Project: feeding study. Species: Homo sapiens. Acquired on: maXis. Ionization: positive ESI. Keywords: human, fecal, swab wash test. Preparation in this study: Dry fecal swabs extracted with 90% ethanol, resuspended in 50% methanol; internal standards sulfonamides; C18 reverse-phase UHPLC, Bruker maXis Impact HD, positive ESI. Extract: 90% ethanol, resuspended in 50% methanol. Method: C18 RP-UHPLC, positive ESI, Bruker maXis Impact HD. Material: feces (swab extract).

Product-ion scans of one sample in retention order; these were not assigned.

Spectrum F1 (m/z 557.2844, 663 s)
mz,intensity
97.0627,26
99.0431,27
101.0580,27
123.0403,87
123.0787,100
124.0849,83
137.0564,53
139.0727,28
169.0843,24
179.1046,38
181.0806,61
183.0599,26
193.0814,24
195.0952,47
197.0761,41
209.0757,53
223.0888,30
237.1055,39
251.1225,31
253.1009,61
253.1367,32
255.1158,48
267.1170,30
295.1488,40
311.1421,28
313.1576,33
329.1540,29
555.2645,32

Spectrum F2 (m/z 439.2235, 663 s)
mz,intensity
95.0847,25
97.0637,27
99.0426,18
109.1003,21
121.0616,20
123.0399,58
123.0792,59
124.0853,100
125.0928,21
137.0548,26
137.0945,16
139.0721,16
153.0502,16
163.0713,20
179.0650,17
179.1056,19
181.0824,20
193.0826,27
195.0941,16
197.0759,23
209.0747,21
223.0903,18
237.1047,18
251.1221,25
267.1202,18
307.1451,16
437.2114,25
439.2271,32

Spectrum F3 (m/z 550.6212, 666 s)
mz,intensity
97.0632,4
99.0434,3
101.0584,3
109.0990,5
111.0783,4
123.0399,7
123.0787,11
123.1161,4
124.0852,7
125.0564,3
137.0544,3
137.0933,4
165.0483,3
165.0856,3
167.1052,3
181.0809,4
193.0817,4
207.0954,2
209.0772,4
237.1061,4
251.1243,3
279.1165,3
281.1301,3
295.1481,3
298.3421,3
307.1459,4
548.5037,3
550.6211,100

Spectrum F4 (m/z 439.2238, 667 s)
mz,intensity
95.0856,15
97.0636,23
109.1002,17
121.0614,15
121.0998,19
123.0395,30
123.0790,47
123.1154,17
124.0855,100
125.0923,18
137.0558,17
137.0944,28
139.0726,19
149.1295,20
151.0731,15
177.0881,14
179.1006,16
181.0800,16
193.0812,15
195.0973,14
209.0733,18
235.1287,20
237.1028,17
251.1216,24
267.1136,12
277.1372,13
437.2063,26
439.2249,17

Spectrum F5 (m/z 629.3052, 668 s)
mz,intensity
123.0402,63
123.0780,67
124.0851,50
137.0573,47
139.0750,23
153.0882,23
179.1020,28
181.0808,47
183.0614,23
193.0816,30
195.0961,62
197.0743,38
209.0740,43
223.0912,25
237.1049,39
251.1224,36
255.1174,83
295.1487,27
309.1617,23
311.1459,23
313.1530,22
323.1416,28
325.1214,31
325.1578,47
329.1519,100
341.1506,34
627.2982,23
629.3028,31

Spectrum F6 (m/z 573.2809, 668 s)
mz,intensity
97.0640,40
109.1011,28
113.0589,31
121.0991,35
123.0407,78
123.0784,88
124.0852,50
137.0555,49
137.0927,31
139.0721,32
169.0844,36
179.0658,26
179.1035,38
181.0809,71
195.0965,27
197.0777,59
237.1080,33
251.1232,29
253.1011,27
253.1358,27
255.1179,57
267.1144,24
295.1480,39
313.1570,28
329.1514,100
571.2619,24
571.4904,36
573.2769,24

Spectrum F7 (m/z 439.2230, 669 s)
mz,intensity
97.0640,22
109.1004,18
121.0622,15
123.0396,35
123.0795,30
123.1149,14
124.0855,100
125.0901,19
137.0562,17
137.0940,24
139.0734,15
151.1082,12
177.0865,19
179.0647,19
181.0787,14
183.0600,14
193.0803,23
195.0965,21
197.0743,20
209.0754,36
235.1259,26
237.1073,20
255.1179,15
267.1155,21
295.1473,13
307.1434,15
309.1680,13
437.2023,33

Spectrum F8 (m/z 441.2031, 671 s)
mz,intensity
97.0636,24
109.0635,13
109.1006,18
115.0731,13
121.1006,21
123.0393,41
123.0786,45
124.0849,100
135.0788,13
137.0561,21
137.0947,25
139.0740,15
141.0887,13
177.0882,13
179.1053,15
181.0811,21
183.0609,17
193.0809,18
195.0973,21
209.0736,14
223.0899,14
235.1290,14
237.1035,21
251.1199,19
255.1166,25
267.1154,14
311.1418,22
439.2223,17

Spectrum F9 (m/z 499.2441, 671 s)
mz,intensity
97.0634,20
109.1014,20
121.0623,17
121.0992,26
123.0401,61
123.0789,62
124.0856,100
125.0889,18
135.1149,18
137.0561,22
137.0941,29
139.0733,22
169.0826,19
179.0675,21
179.1024,30
181.0797,38
183.0587,24
193.0785,33
195.0981,36
197.0752,30
209.0703,19
223.0913,22
235.1249,24
237.1098,25
239.0869,18
251.1198,19
253.1027,25
255.1149,30

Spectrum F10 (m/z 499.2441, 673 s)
mz,intensity
97.0644,29
109.1003,21
121.0593,38
123.0403,33
123.0796,75
124.0852,100
125.0924,34
137.0565,26
137.0940,50
139.0740,29
177.0872,21
179.0649,36
179.1043,27
181.0819,36
191.1014,19
195.0969,57
209.0749,27
235.1253,25
237.1059,25
238.1100,20
251.1207,21
253.1023,29
255.1155,47
267.1175,23
295.1493,39
369.1835,22
497.2610,31
499.2401,23

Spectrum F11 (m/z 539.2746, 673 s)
mz,intensity
97.0639,31
115.0734,13
121.0998,15
123.0397,29
123.0789,39
123.1160,12
124.0846,61
137.0565,16
137.0945,20
177.0855,14
179.0652,13
179.1022,13
181.0815,22
193.0806,19
195.0963,13
197.0743,12
209.0749,16
221.1113,16
223.0905,13
235.1279,21
237.1059,28
251.1217,14
282.2772,100
283.2809,22
295.1142,14
295.1485,13
299.3011,17
539.2761,15

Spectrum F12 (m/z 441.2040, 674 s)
mz,intensity
95.0847,19
97.0639,16
109.0994,24
121.1007,15
123.0403,49
123.0785,44
124.0849,100
125.0565,14
125.0922,15
135.0788,14
137.0566,16
137.0944,18
139.0716,12
165.0876,13
177.0859,15
179.0640,17
179.1026,15
181.0804,25
183.0585,12
193.0815,17
197.0742,14
209.0751,17
221.1118,11
223.0928,12
235.1268,15
237.1075,16
255.1175,23
439.2238,11

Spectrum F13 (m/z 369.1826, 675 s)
mz,intensity
95.0846,16
97.0648,21
99.0420,18
109.0627,22
109.0997,24
111.0781,22
121.1001,29
123.0424,28
123.0785,100
124.0838,56
135.0781,14
135.1134,14
137.0558,14
139.0703,16
147.1161,13
149.0941,17
153.0887,15
177.0837,18
179.0642,19
181.0811,16
183.0608,20
195.0967,22
197.0754,18
209.0762,17
237.1059,54
251.1216,13
255.1166,16
369.1853,17

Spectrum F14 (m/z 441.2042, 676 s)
mz,intensity
97.0639,20
109.0632,14
109.1007,23
119.0828,16
123.0397,38
123.0784,43
123.1156,18
124.0849,100
125.0906,13
137.0550,13
137.0946,18
139.0710,14
179.0662,16
179.1012,12
181.0810,19
183.0600,23
193.0822,17
195.0969,12
197.0764,15
209.0753,22
235.1262,15
237.1083,23
237.1408,16
251.0865,13
253.1012,15
255.1178,20
267.1154,19
311.1442,15

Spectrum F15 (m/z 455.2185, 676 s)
mz,intensity
95.0840,19
97.0641,24
109.0622,19
111.0425,17
111.0789,26
113.0567,18
121.0993,25
123.0390,33
123.0791,59
123.1150,19
124.0850,100
137.0556,44
137.0949,22
139.0735,19
165.0485,19
165.0894,20
177.0862,24
179.0654,16
179.1042,23
181.0819,17
183.0598,16
193.0800,24
195.0967,25
207.0962,18
209.0776,31
223.0906,22
253.1002,17
455.2157,20

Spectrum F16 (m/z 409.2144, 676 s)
mz,intensity
95.0873,11
97.0643,13
109.1002,40
115.0723,15
121.1003,20
123.0793,40
123.1148,17
124.0851,100
135.1135,11
137.0941,23
139.0738,17
151.1102,13
179.0651,16
179.1025,30
181.0814,28
195.0947,13
209.0751,22
221.1115,14
223.0889,30
235.1277,13
237.1088,32
251.0847,16
295.1463,14
349.1579,18
349.1909,21
407.1956,21
407.2365,11
409.2112,34

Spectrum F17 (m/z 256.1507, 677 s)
mz,intensity
95.0850,21
96.0817,3
97.0646,14
98.0595,6
99.0427,6
109.0997,16
111.0789,6
119.0824,6
121.0627,4
122.0708,17
122.0943,3
123.0783,16
123.1170,4
124.0810,4
125.0587,4
125.0937,4
133.1002,8
135.0797,4
137.0938,100
138.0956,10
139.0743,28
140.0719,3
149.0944,6
159.0750,4
173.0938,5
179.1037,22
238.1419,5
256.1492,3

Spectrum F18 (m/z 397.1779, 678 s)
mz,intensity
95.0844,15
97.0655,24
109.0993,15
119.0844,16
121.0619,14
121.0982,22
123.0415,32
123.0784,42
124.0850,100
125.0934,15
135.1137,13
137.0950,48
139.0724,24
155.0684,13
163.0714,15
169.0831,14
179.1027,23
181.0844,16
183.0618,12
193.0821,14
195.0955,13
207.0966,13
209.0759,43
223.0915,20
235.1273,15
237.1063,26
395.1928,16
397.1759,16

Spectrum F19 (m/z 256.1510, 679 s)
mz,intensity
85.0265,6
93.0699,5
95.0847,23
97.0658,11
98.0620,7
99.0424,11
105.0680,7
107.0839,6
109.0997,19
111.0792,11
121.0612,7
121.0996,7
122.0709,14
123.0783,22
125.0948,5
135.0796,5
135.1153,5
137.0950,100
138.0966,14
139.0735,22
139.1093,7
147.1147,4
149.0927,9
173.0939,6
179.1038,22
180.0980,4
197.1159,6
256.1522,8

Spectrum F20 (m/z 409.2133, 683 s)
mz,intensity
95.0849,30
97.0630,14
101.0574,13
121.0990,18
123.0780,43
123.1157,27
124.0856,100
125.0884,16
137.0938,24
139.0725,13
145.1000,14
147.1139,15
151.1079,16
163.0697,14
169.0843,12
179.0653,23
193.0807,19
209.0744,16
221.1139,15
223.0897,18
237.1064,36
249.1093,13
295.1483,23
349.1527,22
349.1954,22
351.1721,19
407.2011,25
409.2163,29

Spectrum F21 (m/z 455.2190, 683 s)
mz,intensity
97.0638,17
99.0419,20
107.0834,16
109.1006,19
111.0788,18
121.0616,21
123.0407,27
123.0785,58
123.1147,25
124.0845,100
125.0920,17
137.0557,26
137.0942,28
139.0728,19
169.0820,17
181.0808,18
193.0809,32
195.0978,17
197.0741,21
207.0943,16
209.0767,56
221.1139,17
223.0890,15
237.1065,14
255.1168,28
267.1141,30
323.1442,14
455.2141,25

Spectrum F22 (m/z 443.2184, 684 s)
mz,intensity
97.0631,24
99.0425,19
101.0586,21
111.0796,22
113.0565,17
121.0991,36
123.0405,41
123.0784,64
124.0848,100
125.0561,15
137.0551,25
137.0941,27
139.0737,21
153.0896,15
165.0877,19
169.0837,15
179.1012,14
181.0800,38
183.0603,19
195.0992,37
197.0770,25
209.0763,14
223.0910,14
235.1255,18
237.1056,33
253.0998,15
255.1167,50
443.2149,16

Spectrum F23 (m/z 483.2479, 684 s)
mz,intensity
95.0844,15
97.0620,11
99.0432,9
109.0990,10
121.0622,10
121.0991,14
123.0403,25
123.0785,39
124.0848,100
125.0580,9
125.0916,12
137.0563,12
137.0942,16
139.0735,9
177.0864,12
179.1025,11
181.0816,21
193.0824,11
195.0960,19
209.0776,9
223.0914,10
235.1304,10
237.1056,11
251.1214,10
255.1159,13
267.1156,9
351.1719,8
483.2484,9

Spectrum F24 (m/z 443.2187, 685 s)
mz,intensity
97.0631,29
109.0641,14
109.0995,22
115.0726,16
121.0993,19
123.0409,33
123.0783,70
123.1159,15
124.0847,100
137.0546,29
137.0942,29
139.0741,20
155.1058,17
165.0863,17
169.0829,23
177.0889,21
179.0649,16
179.1019,18
181.0806,25
183.0603,17
193.0800,16
195.0960,15
209.0771,19
237.1049,23
251.1191,15
253.1027,15
255.1175,31
443.2151,16

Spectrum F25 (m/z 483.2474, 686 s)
mz,intensity
97.0631,9
99.0426,10
109.0996,12
115.0717,10
121.0616,13
123.0401,28
123.0784,39
124.0848,100
125.0586,9
125.0873,10
137.0953,14
139.0734,13
177.0863,10
179.0662,11
179.1032,11
181.0811,22
183.0591,10
195.0968,15
209.0756,14
223.0906,14
235.1270,13
237.1067,16
255.1164,14
277.1366,9
349.1543,9
351.1739,13
481.2397,17
483.2519,10

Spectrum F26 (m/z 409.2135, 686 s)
mz,intensity
97.0643,18
109.0631,16
109.0993,21
111.0802,15
119.0830,14
121.0990,20
123.0401,21
123.0790,35
123.1156,13
124.0849,100
127.0739,16
137.0923,16
153.0521,12
165.0903,14
179.0651,20
181.0805,13
195.0954,15
207.0967,24
209.0738,14
221.1126,12
223.0942,20
237.1053,17
279.1544,13
295.1458,15
349.1560,15
407.1998,18
407.2354,15
409.2134,19

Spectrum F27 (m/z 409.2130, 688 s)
mz,intensity
97.0641,12
111.0768,18
121.0981,17
123.0396,19
123.0785,42
123.1147,20
124.0859,100
125.0918,17
135.0785,20
137.0950,30
139.0728,20
165.0536,13
165.0849,11
177.0891,16
179.0647,18
179.1026,25
181.0796,18
193.0791,16
195.1003,15
207.1006,12
223.0891,13
237.1043,25
267.1133,16
277.1394,14
295.1430,16
351.1781,20
407.1938,31
407.2298,15

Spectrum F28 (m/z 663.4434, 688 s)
mz,intensity
97.0632,3
109.1001,3
123.0396,3
123.0771,8
124.0844,3
137.0558,4
137.0917,4
181.0819,5
197.0769,6
209.0757,4
255.1145,4
329.1511,9
383.1339,9
384.1410,3
439.1974,32
440.1985,6
495.2589,100
496.2619,37
497.2666,6
551.3214,61
552.3224,25
553.3323,5
607.3812,32
608.3850,13
609.3862,3
663.4442,13

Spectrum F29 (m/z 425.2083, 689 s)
mz,intensity
101.0581,11
109.0989,11
111.0780,13
123.0401,27
123.0787,44
124.0848,100
125.0885,15
135.1143,14
137.0549,20
137.0938,18
151.0714,15
163.0710,13
169.0858,13
179.0653,20
179.1018,17
181.0800,20
183.0586,11
193.0800,15
195.0941,12
197.0775,12
209.0740,16
223.0916,14
237.1067,32
255.1192,18
277.1370,12
295.1457,18
423.1905,12
425.2058,16

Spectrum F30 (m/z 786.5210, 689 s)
mz,intensity
115.0751,5
123.0393,10
124.0850,100
125.0892,6
137.0553,6
181.0815,8
193.0803,7
195.0950,5
209.0758,5
211.0922,5
237.1058,8
251.1193,5
255.1164,6
267.1132,5
295.1483,5
309.1275,5
329.1511,5
387.1911,9
439.1967,8
495.2581,24
496.2634,9
551.3198,41
552.3261,16
607.3813,36
608.3873,20
663.4414,34
664.4446,18
665.4512,6

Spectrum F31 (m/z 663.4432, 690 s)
mz,intensity
123.0786,4
124.0842,4
197.0752,4
329.1508,3
383.1355,8
439.1966,35
440.2017,10
495.2583,100
496.2628,31
497.2667,8
551.3196,64
552.3218,24
553.3269,5
607.3811,41
608.3856,19
663.4429,15

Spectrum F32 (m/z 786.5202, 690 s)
mz,intensity
97.0630,5
113.0586,5
122.0935,4
123.0395,9
123.0777,5
124.0852,100
125.0884,6
137.0539,5
181.0837,5
197.0742,9
209.0736,7
237.1069,4
255.1158,6
269.1284,4
295.1449,6
387.1925,7
425.2080,5
427.2253,4
437.2104,4
439.1963,7
495.2572,31
496.2588,10
551.3199,43
552.3254,15
607.3794,38
608.3853,20
663.4443,40
664.4471,16

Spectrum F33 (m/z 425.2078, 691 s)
mz,intensity
97.0634,10
109.0630,8
109.0995,10
111.0782,10
113.0573,12
119.0826,8
121.0980,10
123.0395,15
123.0791,35
124.0847,100
125.0893,8
137.0944,12
179.0656,14
179.1003,11
181.0820,16
193.0819,10
193.1171,8
195.0987,10
221.1106,10
223.0927,19
235.1283,14
237.1069,26
255.1131,8
265.0995,7
293.1312,8
295.1470,9
351.1712,8
425.2040,10

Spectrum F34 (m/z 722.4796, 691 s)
mz,intensity
97.0632,4
123.0390,4
123.0799,4
179.1019,3
197.0764,4
209.0747,4
255.1168,6
329.1529,4
439.1960,15
440.2014,6
495.2581,90
496.2601,28
497.2663,6
551.3196,100
552.3244,41
553.3268,7
607.3806,93
608.3843,40
609.3863,6
663.4440,69
664.4459,29
665.4488,8
685.4263,28
686.4293,7

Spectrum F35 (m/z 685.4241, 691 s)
mz,intensity
97.0631,4
123.0397,6
123.0787,6
124.0866,4
137.0547,4
137.0963,2
163.0732,3
179.1035,4
181.0822,4
183.0587,3
193.0815,4
195.0960,3
197.0745,4
209.0755,4
211.0900,3
223.0879,3
255.1166,5
311.1405,3
325.1553,4
329.1514,6
341.1555,4
369.1812,3
379.1662,3
381.1816,3
385.1787,3
397.1775,3
683.3395,3
685.4247,100

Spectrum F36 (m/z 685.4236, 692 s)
mz,intensity
123.0397,5
123.0791,6
124.0838,5
137.0564,5
163.0710,3
165.0879,4
177.0867,3
181.0806,6
193.0801,2
195.0962,4
197.0744,4
209.0757,5
223.0898,2
235.1282,3
237.1035,4
255.1161,5
295.1452,3
311.1403,4
323.1405,3
329.1517,6
341.1502,5
367.1729,3
369.1830,5
381.1778,3
385.1785,3
387.1915,4
683.5867,3
685.4247,100

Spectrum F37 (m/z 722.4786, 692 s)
mz,intensity
123.0413,6
123.0784,4
137.0557,4
197.0777,3
255.1167,4
329.1550,5
439.1987,17
440.2025,6
495.2589,95
496.2603,30
497.2641,5
551.3193,100
552.3244,41
553.3245,8
607.3806,92
608.3849,37
609.3873,9
663.4415,60
664.4448,30
665.4479,9
685.4236,24
686.4288,9

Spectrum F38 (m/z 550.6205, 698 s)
mz,intensity
95.0846,2
97.0626,6
99.0423,3
101.0577,4
109.0651,3
109.1005,3
115.0746,2
121.1000,5
123.0390,6
123.0775,10
123.1152,3
124.0845,7
137.0548,3
137.0937,3
137.1291,3
139.0701,2
163.0704,2
165.0876,3
179.1029,4
183.0613,2
195.0978,3
197.0743,4
221.1100,3
251.1218,2
255.1152,2
265.1092,2
279.1173,3
550.6194,100

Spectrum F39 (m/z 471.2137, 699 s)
mz,intensity
95.0844,13
97.0638,24
99.0427,17
101.0552,11
107.0845,10
109.0616,17
121.1007,17
123.0394,23
123.0792,49
124.0857,100
137.0554,18
137.0938,22
139.0740,14
153.0882,10
179.1019,19
181.0820,17
183.0594,18
195.0966,10
197.0735,20
207.0948,17
209.0752,22
211.0885,13
223.0891,12
251.0833,11
255.1179,18
265.0990,10
267.1188,13
469.2350,20

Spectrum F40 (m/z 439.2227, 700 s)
mz,intensity
95.0850,15
99.0438,16
109.0993,19
111.0806,18
123.0411,36
123.0771,51
124.0851,100
125.0916,25
137.0559,15
137.0928,18
139.0715,18
169.0844,18
177.0853,28
179.0663,15
179.1029,14
181.0798,20
193.0823,22
193.1157,14
195.0954,17
197.0749,18
209.0757,19
223.0919,12
237.1066,34
251.1214,13
255.1199,14
267.1162,22
437.2049,19
439.2265,28

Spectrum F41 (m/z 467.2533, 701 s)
mz,intensity
97.0624,13
99.0442,11
101.0585,12
111.0421,12
111.0793,12
113.0567,15
121.0993,11
123.0399,19
123.0782,39
124.0846,100
137.0536,12
137.0937,16
139.0718,13
139.1087,12
163.0715,13
165.0867,12
179.1041,11
181.0804,15
191.0653,13
193.0802,22
195.0982,14
209.0755,17
221.1123,11
223.0907,13
235.1284,23
237.1051,16
335.1839,13
465.2373,31

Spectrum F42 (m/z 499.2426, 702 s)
mz,intensity
109.0994,18
121.0604,17
121.0992,21
123.0387,52
123.0784,50
124.0850,100
137.0559,22
137.0933,24
139.0734,18
165.0852,16
179.0668,23
179.1012,40
181.0793,31
183.0628,16
195.0956,35
197.0741,18
207.0953,20
223.0892,14
235.1276,19
237.1043,43
239.0865,14
251.1220,21
253.0976,14
255.1140,51
269.1297,16
281.1339,16
497.2695,19
499.2434,16

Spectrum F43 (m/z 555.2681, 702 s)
mz,intensity
97.0640,23
123.0385,67
123.0785,54
124.0849,100
137.0530,16
139.0719,18
165.0870,16
169.0813,17
177.0872,19
179.1024,22
181.0804,50
183.0588,16
195.0955,22
209.0741,35
223.0902,23
235.1279,17
237.1051,31
251.1238,20
253.0995,19
253.1321,18
255.1161,24
279.1172,17
295.1470,20
309.1260,17
311.1420,20
552.6267,30
553.2665,21
555.2684,25

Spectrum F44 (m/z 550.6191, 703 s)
mz,intensity
95.0829,3
97.0645,3
109.0988,3
115.0730,5
121.0986,3
123.0407,5
123.0787,9
124.0846,8
137.0552,4
139.0716,2
155.1016,2
169.0823,5
179.1028,2
181.0820,3
195.0956,3
197.0747,3
207.0943,3
209.0757,4
209.1118,2
235.1248,2
237.1037,4
251.0829,3
255.1192,3
281.1288,3
293.1636,4
295.1451,4
311.1439,2
550.6197,100

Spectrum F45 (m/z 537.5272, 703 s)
mz,intensity
123.0777,4
124.0844,5
281.2907,17
282.2752,100
283.2775,21
299.3013,20
300.3059,5

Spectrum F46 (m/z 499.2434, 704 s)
mz,intensity
97.0638,29
99.0419,18
111.0797,17
119.0827,20
121.0975,16
123.0393,76
123.0776,49
124.0840,100
137.0553,33
137.0932,24
139.0714,39
179.1016,31
181.0791,65
195.0958,39
197.0756,31
209.0748,31
223.0898,22
235.1274,21
237.1081,32
239.0829,17
251.1217,24
253.0981,23
255.1177,50
267.1178,22
295.1494,33
325.1604,17
497.2598,22
499.2410,24

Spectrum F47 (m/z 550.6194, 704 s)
mz,intensity
95.0829,3
97.0632,5
99.0421,3
109.0627,3
109.1010,3
111.0790,4
113.0589,5
115.0737,3
121.0982,3
123.0389,8
123.0784,6
123.1163,3
124.0851,7
137.0554,5
139.0735,3
141.0889,2
155.1035,3
163.0712,3
169.0834,4
179.1027,3
193.0801,3
197.0730,3
211.0890,3
295.1099,3
298.3407,3
307.1462,3
309.1243,3
550.6194,100

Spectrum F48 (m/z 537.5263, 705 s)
mz,intensity
281.2902,17
282.2748,100
283.2778,22
299.3011,18
300.3044,5

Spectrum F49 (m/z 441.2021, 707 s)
mz,intensity
97.0647,13
109.1009,11
123.0392,54
123.0781,45
124.0845,100
125.0884,15
137.0558,16
137.0937,17
153.0882,12
169.0842,11
177.0843,13
179.0638,12
179.1041,12
181.0813,31
183.0604,23
193.0820,26
209.0751,16
223.0940,13
235.1267,14
237.1052,25
237.1397,16
251.0837,15
251.1253,16
255.1152,34
267.1137,17
311.1372,16
439.2205,20
441.2008,12

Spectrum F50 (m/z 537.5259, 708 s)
mz,intensity
281.2899,17
282.2743,100
283.2780,23
299.3000,19
300.3033,4

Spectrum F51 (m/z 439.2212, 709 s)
mz,intensity
95.0841,15
99.0423,17
109.0631,16
121.0621,16
123.0384,38
123.0778,35
124.0846,100
137.0549,16
137.0934,21
163.0710,14
165.0851,19
177.0857,22
179.0643,15
179.1023,16
181.0797,24
183.0612,12
193.0822,23
209.0752,24
223.0903,21
235.1258,14
237.1045,21
267.1158,13
277.1362,12
293.1327,15
295.1456,12
351.1686,12
379.1647,12
437.2232,20
